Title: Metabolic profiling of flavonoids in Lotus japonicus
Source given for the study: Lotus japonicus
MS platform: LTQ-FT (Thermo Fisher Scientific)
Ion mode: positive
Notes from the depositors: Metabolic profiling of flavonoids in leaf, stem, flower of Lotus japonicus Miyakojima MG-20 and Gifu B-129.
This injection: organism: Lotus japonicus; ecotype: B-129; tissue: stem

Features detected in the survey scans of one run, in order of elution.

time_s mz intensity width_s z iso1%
1541 318.118 1.7e4 10 - -
1542 757.218 8.3e3 8 - -
1548 309.997 1.7e4 21 - -
1549 235.180 1.7e4 29 - -
1550 271.188 2.0e4 15 1 18
1551 376.038 2.8e4 27 - -
1551 249.206 1.4e4 11 - -
1555 540.612 1.4e4 23 - -
1559 578.304 9.4e3 9 3 73
1560 433.980 1.1e4 7 2 37
1560 434.231 8.7e3 7 - -
1561 613.176 8.4e3 10 1 28
1564 309.997 1.7e4 4 1 18
1565 271.188 2.4e4 43 1 18
1565 260.113 1.2e4 26 - -
1566 601.131 2.4e4 10 1 30
1566 844.250 1.1e4 8 1 47
1566 1174.317 1.0e4 8 1 61
1566 994.275 8.1e3 11 1 41
1567 289.575 3.0e4 10 2 28
1567 313.578 1.6e4 10 2 26
1567 289.573 1.2e4 7 2 31
1568 249.206 1.5e4 19 - -
1568 290.077 8.7e3 12 - -
1570 308.000 1.8e4 30 - -
1570 465.103 8.2e3 10 - -
1571 376.038 2.7e4 11 - -
1571 235.180 2.0e4 32 1 18
1571 743.202 1.5e4 7 1 36
1572 309.997 1.8e4 15 - -
1572 1155.274 8.4e3 12 1 67
1578 858.265 1.9e4 7 1 41
1579 249.206 1.4e4 16 1 19
1579 429.209 1.1e4 17 1 22
1579 789.208 9.5e3 8 - -
1580 376.038 2.5e4 9 - -
1580 308.000 1.5e4 12 - -
1580 260.113 1.0e4 8 - -
1581 309.997 1.4e4 5 - -
1584 389.217 3.6e4 18 1 22
